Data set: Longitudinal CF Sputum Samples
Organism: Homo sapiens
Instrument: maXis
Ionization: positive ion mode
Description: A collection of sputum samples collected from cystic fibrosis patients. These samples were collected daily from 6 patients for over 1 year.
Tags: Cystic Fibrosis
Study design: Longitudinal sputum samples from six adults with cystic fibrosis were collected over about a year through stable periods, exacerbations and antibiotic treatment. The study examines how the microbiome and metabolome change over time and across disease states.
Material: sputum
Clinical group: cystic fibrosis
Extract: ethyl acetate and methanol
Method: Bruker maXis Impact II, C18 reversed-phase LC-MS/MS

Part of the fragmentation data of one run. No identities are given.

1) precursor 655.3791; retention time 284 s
# m/z;Intensität
623.3609;10.8
622.3531;20.4
594.3608;10.9
572.3290;15.1
571.3231;62.2
555.3441;18.9
555.3008;10.6
554.2971;16.6
544.3287;12.7
543.3323;30.0
510.2756;11.9
509.2763;15.4
473.2580;17.3
472.2548;69.6
458.2437;27.4
455.2267;13.8
445.2677;9.5
444.2667;19.7
443.2714;35.1
442.2672;81.2
440.2850;19.6
425.2347;13.9
397.2393;9.5
361.1757;9.5
360.1763;18.7
359.1724;100.0
345.1536;13.6
341.2154;17.8
326.2441;9.0
325.1873;33.7
246.0887;68.8
231.1753;9.0
229.1508;8.6
228.1339;9.3
227.1769;10.6
212.1028;49.2

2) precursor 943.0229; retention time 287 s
# m/z;Intensität
934.5421;28.7
926.4539;44.4
906.0158;39.1
905.5063;49.0
891.7747;46.4
879.8409;29.9
858.9684;45.2
852.8002;42.9
843.4118;33.3
829.7744;40.2
826.9664;49.4
796.5795;30.6
792.9391;32.2
787.9335;28.0
749.9732;28.7
726.9486;31.4
725.4041;29.5
719.9626;34.1
702.5025;30.6
685.7845;29.5
680.2646;29.9
641.3593;29.9
607.3754;29.9
594.3640;44.1
570.2275;33.7
558.7935;34.5
426.1916;32.6
366.1396;50.2
302.1638;27.6
275.1078;38.3
274.0910;100.0
243.1598;33.0
236.1291;30.6
214.0665;28.0
205.0760;44.1
201.0602;28.3

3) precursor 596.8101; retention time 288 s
# m/z;Intensität
596.8077;35.3
581.3113;15.1
580.8085;12.2
580.5586;51.0
580.3096;14.2
562.7878;14.3
551.2884;11.0
537.2739;15.4
536.2803;11.7
534.2796;18.3
523.2715;15.0
512.7537;13.1
493.7599;13.4
469.2932;12.3
456.7141;10.9
444.2114;11.9
412.2294;12.0
409.6713;11.1
409.3000;12.0
397.1957;18.4
349.1646;19.4
315.1600;17.3
298.1763;13.9
267.1586;16.2
266.1635;24.5
261.1247;20.1
240.1288;19.9
234.1343;13.2
233.1309;100.0
231.0971;15.1
201.1294;12.3
169.1371;20.8
136.0785;18.4
129.1033;26.8
102.0603;13.1
86.0999;20.0

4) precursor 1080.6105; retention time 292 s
# m/z;Intensität
1080.6088;100.0
1078.2930;7.2
1078.2502;8.0
1055.0664;12.2
1044.9268;7.2
979.9838;7.5
966.8580;8.6
965.9872;12.2
945.0210;8.6
942.5708;14.1
921.8752;10.5
917.8518;8.7
819.9728;9.3
795.4966;6.7
778.4527;7.4
658.2427;18.7
657.2236;19.0
632.2295;7.3
611.6689;8.2
512.2155;6.9
485.2451;7.3
477.2563;9.6
456.3227;9.6
454.1608;9.7
367.1382;19.2
366.1371;30.4
302.1725;9.1
292.0982;25.2
275.0992;7.8
274.0882;39.6
215.1596;10.0
215.1438;8.6
215.0657;11.0
211.1507;7.2
204.0894;37.7
187.0858;10.0

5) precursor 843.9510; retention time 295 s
# m/z;Intensität
843.9523;100.0
842.1898;12.4
841.6963;9.7
841.4524;12.3
841.2745;13.6
841.0598;7.4
839.8911;9.7
835.9573;7.6
817.1884;6.7
804.3043;7.1
800.9229;8.2
796.3079;7.9
792.7117;6.4
791.5354;9.0
786.4274;8.2
764.1140;7.4
748.7015;7.9
735.0240;7.4
727.7404;6.4
727.4018;6.5
726.3970;9.6
712.8400;9.9
708.4158;6.4
693.8102;7.7
678.8104;6.8
667.1570;6.5
659.7769;6.5
601.8802;8.1
594.8242;6.7
367.0182;7.1
303.1051;9.0
285.1365;6.4
229.1537;7.8
225.1095;8.1
204.0865;8.3
168.0669;7.1

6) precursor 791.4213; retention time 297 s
# m/z;Intensität
791.4186;100.0
789.7744;4.8
789.6711;6.7
789.3992;5.2
764.7194;4.8
762.6483;6.5
761.3930;6.8
740.8046;8.1
736.3877;7.0
729.0665;4.9
727.3765;5.7
714.7018;5.9
706.3858;7.8
703.8411;5.7
699.8771;6.8
680.9075;5.1
671.7294;5.3
670.3845;9.5
664.3696;5.7
663.3861;19.1
646.2784;5.4
637.8615;5.1
606.5616;14.6
605.5486;37.4
604.5464;8.8
595.3212;4.8
535.2814;6.7
512.7498;5.5
505.7880;5.7
369.1874;5.6
249.1305;8.9
221.1131;10.8
199.1865;5.7
188.1042;5.0
185.0981;6.0
131.0816;5.7

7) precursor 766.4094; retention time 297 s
# m/z;Intensität
766.4066;100.0
764.8849;6.6
762.1574;10.9
762.0033;7.8
737.3981;6.6
736.0858;8.3
732.9147;7.1
731.9025;8.2
727.3916;10.4
726.3869;7.7
713.4081;8.1
700.1218;8.1
672.4116;7.9
663.7087;15.7
657.3799;10.1
637.0007;7.1
636.0390;7.8
622.5223;7.8
593.5784;8.1
576.9219;7.1
563.2762;7.3
550.3619;8.1
524.9442;8.2
498.3166;7.4
479.7569;7.4
464.2544;7.6
460.7766;6.6
454.1978;8.4
351.1639;6.5
321.0127;7.8
244.0898;7.9
242.1519;10.3
232.1316;9.0
136.0752;12.4
132.0813;8.7
80.9537;8.0

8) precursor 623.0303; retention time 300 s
# m/z;Intensität
623.0279;85.1
559.0273;28.0
540.0689;15.1
540.0018;100.0
488.2644;15.6
484.2690;17.2
478.2837;18.4
477.9963;20.8
475.9984;16.4
466.3022;13.4
465.1674;14.0
459.2739;14.6
457.1085;14.2
456.9973;14.6
455.9790;21.0
426.3370;13.0
415.9732;24.8
414.9572;13.2
393.9810;18.1
383.2805;13.8
380.1723;13.7
359.1761;14.0
356.2285;21.5
355.1609;15.0
332.0215;18.0
310.9738;15.0
298.1470;18.8
274.9359;14.3
243.1399;18.9
220.1487;16.4
199.1244;19.7
167.9589;13.4
121.0912;19.6
120.0801;18.0
116.0679;14.8
110.0768;17.5

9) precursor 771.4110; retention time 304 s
# m/z;Intensität
771.4122;100.0
765.1842;6.9
763.4995;6.9
748.3268;7.3
746.2092;13.2
735.9685;7.9
727.8333;7.2
718.1694;8.3
709.8824;7.0
702.8469;6.2
702.4879;5.6
695.0450;9.4
683.2513;7.5
663.3665;8.2
662.3655;5.8
621.6640;7.6
615.7692;8.7
604.2116;8.8
591.5442;5.9
577.4128;8.4
555.2653;6.5
547.6318;8.6
531.6350;9.3
520.7891;7.1
519.2625;5.9
503.7043;5.7
429.1943;6.9
426.8692;6.2
340.0083;8.1
310.0352;9.5
247.1266;6.2
237.1138;7.5
203.1011;6.7
165.1595;5.8
163.0665;6.9
145.0587;5.9

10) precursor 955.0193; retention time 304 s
# m/z;Intensität
955.0224;64.1
952.0462;8.6
951.7999;11.0
950.1280;8.9
948.0939;7.2
942.9037;7.4
926.5402;7.9
919.7719;6.9
894.6719;7.0
862.3898;7.3
841.5218;7.1
841.4419;7.9
840.9264;14.3
840.4324;12.1
839.5303;9.7
810.2881;7.1
789.3775;8.7
773.3237;8.1
768.4075;9.4
759.9717;7.3
737.2072;7.1
703.4404;10.1
554.5953;7.4
523.4352;7.0
456.3514;12.2
456.3131;32.0
437.2639;13.0
369.1369;7.0
328.2218;9.2
275.1711;11.6
257.1550;7.8
229.1535;100.0
229.1194;7.0
228.1658;8.6
204.0848;7.2
135.0076;7.3

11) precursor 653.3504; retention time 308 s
# m/z;Intensität
649.9564;11.3
649.0938;13.6
648.8651;24.3
648.7369;12.8
645.0832;12.6
637.6022;24.7
637.3438;22.8
637.0910;38.4
628.3094;12.2
624.3819;13.4
624.3367;19.8
614.2281;15.6
592.7883;13.0
533.0028;11.2
512.2869;14.1
511.2873;11.3
474.2213;12.8
462.2514;22.4
427.2188;11.3
410.2596;11.1
364.1068;11.6
261.1248;49.0
245.1841;15.9
240.1350;18.0
233.1301;100.0
231.1228;14.4
231.1000;12.8
217.1371;12.4
203.1004;12.1
197.1294;18.4
169.1331;12.2
136.0787;30.8
132.1086;18.1
130.0359;11.3
129.1033;17.9
86.1005;18.9

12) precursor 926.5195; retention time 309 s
# m/z;Intensität
925.0057;2.8
924.0074;19.0
923.4697;4.0
923.1711;2.3
923.0090;60.4
922.0056;100.0
901.4824;3.6
887.7499;2.8
881.2196;2.7
868.1072;2.5
865.4304;4.7
849.2544;2.9
830.8577;2.1
814.4015;2.3
809.7937;2.2
808.8515;2.4
804.6911;3.7
765.8718;3.7
726.6990;2.6
698.7001;3.0
697.0291;2.7
653.3364;3.5
643.5154;2.3
592.8051;3.1
578.2297;2.6
571.3301;2.1
305.1781;2.7
265.0993;2.2
261.1543;4.1
251.1346;2.4
221.1289;2.3
201.0846;4.6
197.1199;2.2
140.0691;2.2
136.0596;2.2
82.9646;3.2

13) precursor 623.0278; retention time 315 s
# m/z;Intensität
623.0350;96.6
602.0086;15.9
589.7560;17.5
558.0109;36.6
544.4567;12.6
541.0073;18.9
540.0020;100.0
492.3861;13.5
477.9856;66.0
476.9928;12.3
476.0019;32.7
458.2166;12.7
432.8020;12.7
422.0558;13.8
415.9766;17.0
413.9776;13.4
401.6854;17.3
351.2472;12.6
337.1944;13.2
295.9567;12.7
293.1688;15.7
290.0174;15.7
289.9420;20.0
243.1433;15.4
241.1298;12.0
226.1518;16.4
215.1369;14.3
207.9921;15.1
198.1274;15.9
188.0543;14.6
170.0443;12.0
167.9989;12.9
160.0959;15.4
110.1007;13.7
110.0762;25.2
102.0046;12.6

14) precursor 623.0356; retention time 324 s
# m/z;Intensität
623.0289;100.0
602.0221;14.3
558.0049;17.6
541.0515;14.4
541.0114;18.6
540.0144;55.7
478.9680;14.4
477.9910;18.8
475.9917;31.0
472.2224;14.1
455.9810;26.2
415.9873;13.8
413.9753;17.1
395.9617;16.4
393.9702;33.7
378.7930;14.8
334.9545;16.3
307.1740;13.8
302.1310;13.6
296.1464;14.3
288.0785;15.4
253.1393;14.3
246.9197;14.9
243.1349;22.3
232.9887;13.6
228.1479;14.1
227.9599;18.0
206.9738;13.6
205.9720;17.0
201.0800;13.9
183.0637;14.3
182.1168;14.4
181.1098;14.3
136.0786;48.2
125.9949;17.0
120.0829;14.3

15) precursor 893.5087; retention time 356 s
# m/z;Intensität
869.5247;7.0
849.4579;11.7
829.9621;6.0
752.1785;6.0
735.8920;8.7
725.4368;5.3
701.8854;6.6
698.4103;8.3
696.4920;5.8
692.3903;6.0
674.4323;5.6
669.6312;5.0
640.3583;8.5
635.3416;6.5
635.3113;6.0
630.5342;6.6
629.5404;10.0
627.0590;5.9
623.3038;5.2
612.8448;5.0
612.3914;5.3
590.8510;5.3
586.3239;5.2
585.3162;9.2
499.2809;5.6
476.2065;5.4
471.2489;5.7
469.2315;5.3
376.9135;5.6
353.1837;5.3
328.2148;5.4
233.1698;5.8
230.1564;8.5
229.1525;100.0
171.1178;6.0
148.0006;6.0

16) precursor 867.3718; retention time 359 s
# m/z;Intensität
606.5552;4.0
455.1698;11.1
454.1716;21.2
453.1643;100.0
437.1953;5.7

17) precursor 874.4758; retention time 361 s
# m/z;Intensität
872.8101;52.2
872.4835;25.8
848.4636;19.5
834.4502;18.4
834.1257;15.0
833.4571;29.2
801.7534;14.4
801.4174;13.2
794.4571;13.5
793.4406;34.4
790.4337;30.1
790.1016;32.9
789.7653;30.1
771.0803;26.3
758.4258;16.1
723.4203;22.0
699.3661;18.4
689.3755;18.9
623.8398;13.3
575.3405;13.6
535.2803;21.9
464.2491;14.0
462.2516;49.6
461.2495;12.7
453.1709;14.0
437.1913;15.7
344.1971;31.5
343.1997;100.0
306.1481;28.7
249.1204;13.5
232.1680;14.1
215.1405;55.3
189.0671;12.3
187.1481;56.1
161.0757;12.4
101.0765;17.1

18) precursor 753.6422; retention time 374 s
# m/z;Intensität
723.8495;10.7
695.8508;8.3
691.3723;7.4
689.8761;8.3
649.0259;8.2
611.5287;13.3
573.7986;7.3
566.3081;7.6
441.2074;8.4
439.1966;9.1
438.1920;18.8
437.1920;33.9
404.2645;7.2
389.3029;11.2
364.2784;8.9
363.3925;7.0
361.2763;26.2
343.3830;7.0
343.2009;21.3
339.2871;10.5
337.1048;21.7
295.1040;16.3
284.1315;15.5
283.1267;60.3
267.1162;11.5
266.1155;10.5
250.1607;8.2
215.1382;31.5
187.1432;58.5
184.0785;6.9
137.0783;13.0
136.0775;100.0
120.0726;14.8
104.0544;19.7
102.0760;9.6
101.0734;40.3

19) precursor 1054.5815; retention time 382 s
# m/z;Intensität
1054.5792;8.8
1052.1774;4.3
1045.9111;5.8
1002.0280;6.5
958.1877;7.0
955.4680;4.3
953.8230;6.6
922.3364;6.8
869.0635;4.4
800.2052;6.5
763.8933;7.1
756.1757;4.6
724.8411;4.3
692.9819;6.8
644.3844;5.7
640.3551;6.8
606.5542;8.2
603.5308;4.2
548.4219;5.4
522.2171;5.2
513.2395;4.2
502.3059;5.1
479.2589;6.1
471.2531;11.6
454.2253;4.4
381.1273;5.0
359.1758;15.1
358.1683;100.0
341.1363;4.9
337.1027;7.8
297.1288;5.5
291.0104;4.6
260.1574;4.6
259.0972;6.0
253.0672;6.6
104.1110;12.4

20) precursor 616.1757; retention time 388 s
# m/z;Intensität
616.1727;100.0
558.1702;8.4
557.2190;5.8
557.1682;30.2
555.1752;6.9
546.2383;6.9
524.2863;7.3
519.1497;5.9
518.2420;6.6
510.3231;5.4
502.9910;8.1
480.2018;7.4
473.2083;6.9
447.0694;8.2
431.1166;5.8
418.1609;7.0
414.1133;5.4
377.8386;6.3
361.1273;10.7
359.1906;7.3
355.2184;5.6
346.1479;9.1
341.3248;11.2
335.1453;6.4
323.1672;7.5
301.1226;8.7
291.1728;6.4
289.1408;6.3
288.0028;7.5
282.2715;7.8
267.1165;6.2
225.1103;6.0
195.0920;6.0
187.1471;10.5
185.1651;6.4
178.1046;10.7

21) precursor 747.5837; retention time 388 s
# m/z;Intensität
707.5013;4.1
657.6689;4.2
653.2928;3.7
607.5513;4.7
606.5466;35.2
605.5426;49.3
604.5346;4.5
603.5272;7.3
577.5090;4.9
473.2228;4.0
426.2401;5.6
411.2121;3.7
407.1767;4.1
404.2084;4.4
385.2666;5.7
377.2484;3.8
361.2676;5.2
359.2589;3.9
356.1892;3.6
341.3043;6.6
339.2858;4.0
308.2931;8.0
268.1751;5.3
267.2657;6.2
265.2638;3.8
186.0819;4.5
185.0793;6.6
184.0723;100.0
173.0787;3.7
155.1468;3.7
135.1206;4.1
120.0835;3.8
109.1056;4.2
105.0775;5.3
97.1053;4.0
86.1015;6.7

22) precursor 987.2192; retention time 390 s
# m/z;Intensität
985.3559;3.0
983.4897;3.2
982.2069;3.0
972.9330;2.8
953.3907;2.5
937.7207;3.0
925.4800;2.3
921.6783;3.5
867.8353;2.7
846.4727;3.7
812.1008;2.7
709.1296;2.3
607.2488;3.3
557.2273;2.7
542.3280;2.4
541.2666;2.9
471.2536;12.3
461.7643;2.8
367.2078;2.6
359.1740;20.3
358.2397;3.5
358.1712;100.0
357.9912;2.7
349.2786;2.3
341.1490;4.4
341.1139;2.9
340.1787;3.1
261.1175;3.2
255.1157;2.9
253.1484;2.7
230.1127;3.2
215.1397;2.9
213.1553;2.4
209.1238;3.1
147.0769;12.3
134.9997;3.2

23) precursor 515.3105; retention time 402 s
# m/z;Intensität
515.3111;21.8
496.3384;2.7
493.2328;2.4
486.2785;2.5
485.7683;6.0
478.3267;9.3
475.2132;2.4
460.2510;9.2
459.2457;100.0
449.1968;2.8
313.2736;8.0
146.9831;2.6
104.1111;46.0
86.1049;4.0

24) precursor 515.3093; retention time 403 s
# m/z;Intensität
515.3150;5.8
513.4235;5.2
508.2108;6.8
482.2376;6.0
480.9750;5.7
478.3193;10.0
476.2245;5.3
472.2093;7.4
465.2711;7.1
465.2214;5.9
460.2464;12.0
459.2465;100.0
457.2013;6.3
432.7805;5.0
377.3062;5.5
349.9193;6.5
298.0806;12.9
295.1155;6.2
256.1169;6.2
241.9739;6.0
197.1339;6.5
195.0968;7.1
190.9610;5.1
175.0321;5.7
169.0144;6.3
164.9203;7.1
131.0865;7.1

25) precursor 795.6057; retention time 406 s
# m/z;Intensität
793.5471;2.4
793.4449;2.2
672.1426;2.9
654.7039;2.8
653.5462;2.5
652.6029;2.3
651.5234;2.4
613.5516;2.9
609.5715;2.3
608.5545;5.3
607.5617;15.0
606.5475;21.5
606.2095;2.3
605.5489;6.2
603.5201;4.0
545.3421;2.4
506.3441;2.2
493.2414;2.9
449.1980;2.2
400.2158;3.3
355.3013;2.9
352.2901;2.4
341.3024;5.3
340.2923;3.0
304.3079;2.2
297.2378;2.2
268.2661;2.3
199.1085;2.7
195.0078;2.6
185.0740;6.3
184.0738;100.0
182.8321;2.3
179.1297;2.4
153.1680;3.5
152.1507;2.8
111.0849;2.6

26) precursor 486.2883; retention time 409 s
# m/z;Intensität
484.3882;5.8
483.3558;7.8
439.3569;5.4
406.2855;5.6
397.1680;6.4
385.2921;7.7
373.1606;8.1
337.0993;6.0
329.8072;6.0
314.2787;41.4
313.2739;100.0
308.9677;8.0
288.1243;6.6
279.2308;6.8
278.1403;6.8
274.9814;5.5
220.9544;6.4
185.0703;7.4
184.0728;23.5
173.0259;21.2
172.9553;6.3
169.2010;5.5
155.0119;26.0
149.0619;7.7
125.0027;26.4
122.1206;10.2
111.0818;7.5
104.1102;16.5
98.9872;25.9
86.1014;25.9

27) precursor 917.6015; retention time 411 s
# m/z;Intensität
785.7462;6.2
736.0026;6.9
734.3109;5.8
656.6638;5.2
654.5628;5.2
571.3038;5.2
549.1846;4.8
544.3394;9.5
517.2451;5.5
502.2812;7.6
493.0633;5.4
484.3691;8.7
483.3624;17.3
483.2650;6.4
482.4955;5.4
482.3554;100.0
482.2558;24.8
481.3125;16.6
480.3076;78.6
462.3011;26.6
460.2789;9.8
439.2953;22.8
438.2992;60.5
418.2312;5.6
389.3028;9.0
340.2902;6.1
339.2896;56.0
284.2882;6.2
266.2928;5.2
249.1561;6.5
233.0723;5.2
184.0749;7.7
183.1142;6.0
137.1391;5.2
136.0778;5.0
104.1096;10.1

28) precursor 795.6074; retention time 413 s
# m/z;Intensität
795.6092;3.9
750.3564;2.5
733.2225;2.2
731.3046;2.0
724.9131;2.1
702.4109;2.8
608.5469;5.9
607.5556;14.4
606.5515;19.2
605.5511;5.8
604.5497;2.5
521.0856;2.1
352.2784;2.4
251.1227;2.3
195.0013;3.4
185.0769;3.4
184.0747;100.0
180.1847;2.0
168.0724;2.2
164.0157;2.2
143.1155;2.3
104.1108;2.1
99.0839;2.1
86.1005;2.3

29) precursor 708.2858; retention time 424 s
# m/z;Intensität
367.1439;4.9
366.1360;18.3
365.1345;100.0
184.0737;13.2

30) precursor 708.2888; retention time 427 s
# m/z;Intensität
606.5683;2.2
565.5375;4.3
564.5269;2.3
563.5414;3.2
548.9863;2.5
505.3409;2.4
503.3153;2.3
430.2110;2.0
405.2207;2.2
403.7328;2.5
391.2499;2.2
369.0623;2.9
368.1496;2.0
367.1401;5.3
366.1381;26.1
365.1349;100.0
343.1763;2.4
338.1552;2.7
321.3815;2.0
309.1724;2.3
305.2395;2.4
279.2691;2.8
261.1619;2.6
237.1089;2.1
235.2396;2.2
186.0779;4.2
184.1483;2.9
184.0738;29.1
109.1032;4.8
98.9915;2.4
83.0882;2.1

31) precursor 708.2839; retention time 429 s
# m/z;Intensität
563.5391;3.0
367.1422;2.6
366.1385;21.8
365.1344;100.0
243.0988;3.2
184.0745;14.0

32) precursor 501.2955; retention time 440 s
# m/z;Intensität
495.2437;5.4
479.7801;2.6
477.2289;5.7
470.7573;3.0
462.2658;9.7
461.2617;100.0
443.3039;3.1
443.2519;10.7
410.9881;2.2
383.2086;2.1
361.2714;2.8
341.3014;9.6
297.1270;3.0
293.0530;2.3
291.2271;2.5
290.9380;2.1
253.1077;2.3
247.2171;2.4
237.1068;2.1
195.0096;5.2
165.0926;2.2
164.0091;4.1
138.0665;2.8
133.0860;2.5
123.0895;2.8
120.9676;3.6

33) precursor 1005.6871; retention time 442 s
# m/z;Intensität
984.7513;4.1
967.4594;4.2
954.2470;4.8
935.6258;4.1
913.2265;4.0
859.5641;6.1
826.3439;5.7
772.5345;4.9
696.1823;5.3
613.4028;4.4
605.5516;4.0
596.2662;4.9
578.5229;3.8
549.3377;4.0
547.3437;7.2
546.3524;18.5
526.3792;11.1
526.2924;3.8
525.3678;31.6
524.4739;6.2
524.3663;100.0
506.3585;8.1
491.1609;4.5
487.2917;7.4
482.3148;4.2
367.1452;4.9
342.3255;5.2
342.2202;6.5
341.3295;5.2
341.2976;6.5
321.2018;4.0
261.0283;5.0
215.0084;4.8
185.1307;4.0
184.0699;5.1
104.1096;14.3

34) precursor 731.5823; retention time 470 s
# m/z;Intensität
592.5502;2.1
591.5596;4.1
590.5583;4.7
589.5424;4.6
588.5510;4.2
587.5288;10.9
586.5233;2.7
464.3180;3.2
392.2976;8.1
390.2733;6.0
376.2390;2.6
367.3153;2.6
340.2905;15.6
339.2874;47.9
338.2722;6.6
337.2748;16.5
313.2715;3.4
307.2986;4.2
295.3112;2.3
294.3092;3.2
265.2465;2.4
247.2365;3.5
185.0790;4.0
184.0737;100.0
177.1660;4.2
135.1226;2.7
125.0934;4.5
124.0195;2.6
123.1188;2.9
121.1039;2.8

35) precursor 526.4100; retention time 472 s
# m/z;Intensität
526.4078;9.2
523.3434;2.7
470.3496;2.7
415.0989;2.8
379.2079;2.5
354.2933;3.4
343.3061;2.6
342.3122;4.2
341.3446;2.6
341.3024;19.2
339.3044;3.1
338.3357;2.9
338.2995;9.9
325.2154;2.8
314.2861;2.7
313.2906;29.2
312.2892;100.0
285.2763;2.6
256.2367;6.4
255.2811;5.2
255.2321;43.3
218.1971;2.7
211.2020;2.3
184.0783;6.4
151.0949;3.4
138.0668;2.6
125.1289;2.7
123.1200;14.7
115.0396;4.0
103.0974;3.6
102.0926;16.5
101.0605;3.8
96.0876;3.0
88.0449;6.2
86.0651;2.7
84.0893;3.1

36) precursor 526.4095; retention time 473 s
# m/z;Intensität
526.4106;24.6
504.3539;5.3
489.1425;4.6
397.7344;6.2
355.2419;5.0
342.3124;7.7
341.3067;12.8
339.3069;6.7
314.3078;4.3
313.2888;20.8
312.2878;100.0
283.2568;4.4
277.2273;7.4
272.2621;7.6
256.2385;8.6
255.2312;59.5
251.1197;4.4
246.9870;4.6
245.1658;4.5
234.1471;6.6
231.1936;7.0
215.1080;4.6
207.1402;4.6
200.1535;7.2
184.0798;6.8
170.0882;5.0
155.0103;4.5
137.0949;8.3
126.0048;5.0
123.1194;21.0
115.0486;7.0
107.0874;5.2
104.1113;7.0
102.0934;17.6
98.9880;5.6
88.0447;7.4

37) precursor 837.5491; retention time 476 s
# m/z;Intensität
836.0181;5.6
835.6918;4.8
834.6662;3.9
834.5146;6.3
782.5500;4.6
747.4981;9.1
657.1010;3.9
656.6323;3.9
655.5587;29.2
654.5519;6.4
653.5478;5.5
652.5466;11.3
651.5225;11.7
629.5486;4.4
578.5204;13.6
577.5190;15.1
576.5058;4.0
575.5183;10.8
554.3685;3.9
474.3690;6.6
462.5237;4.7
436.2851;4.7
402.3050;5.2
400.7336;5.1
390.3212;5.0
361.2710;6.2
353.1665;4.3
353.1403;4.0
342.2830;4.5
339.2814;7.1
338.2685;3.9
299.0097;5.4
277.1675;5.7
215.1940;4.7
184.0753;100.0
125.0035;4.4

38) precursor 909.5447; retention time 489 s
# m/z;Intensität
909.5433;46.5
907.5586;7.2
843.6122;5.0
790.5707;5.8
780.5126;5.5
651.5569;11.5
650.5134;15.7
649.5039;14.6
633.5658;5.6
631.5635;15.3
630.5573;10.3
629.5525;14.2
628.5276;24.8
627.5339;14.2
609.3428;5.3
602.3662;6.6
464.2216;6.4
463.2280;5.4
445.5368;9.0
443.2569;5.7
401.1768;7.0
397.1902;5.1
359.1616;6.6
341.3058;20.3
319.2314;8.3
315.1959;4.9
305.0002;6.0
286.9888;5.7
285.0173;6.8
284.0238;14.5
283.0175;100.0
261.0483;5.0
213.1549;6.1
184.0736;37.6
118.0741;7.6
86.0986;5.7

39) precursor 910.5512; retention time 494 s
# m/z;Intensität
910.5541;26.0
908.6014;9.6
907.5034;6.2
895.1506;7.5
842.6218;7.4
788.3664;8.4
726.4254;6.3
676.9410;6.5
651.5545;10.0
650.5338;6.7
649.6757;5.9
649.5156;43.2
629.5439;9.4
628.5359;14.5
627.5442;10.7
572.4456;8.1
519.3282;6.1
508.3056;7.2
504.3149;8.8
472.2207;7.2
443.2502;5.9
434.2206;7.6
365.1807;7.2
341.3011;7.6
307.1883;10.0
301.0628;5.5
301.0249;5.6
284.0183;9.2
283.0196;100.0
270.1461;10.3
263.1792;6.2
217.1964;8.0
184.0750;51.5
160.0945;10.0
157.1078;7.6
137.1249;7.8

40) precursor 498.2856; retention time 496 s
# m/z;Intensität
498.2902;100.0
457.2558;4.3
451.1865;4.0
449.2562;4.0
403.3441;3.9
385.1686;3.9
361.2678;4.8
309.1037;4.1
297.0996;3.6
268.7745;3.9
267.1248;4.0
257.2146;5.3
251.1109;6.1
212.1064;5.0
197.0757;4.7
196.0990;4.4
195.0051;4.4
184.0710;4.5
177.0484;4.3
161.0197;4.5
124.1223;4.6
110.0337;4.3
98.9878;6.4
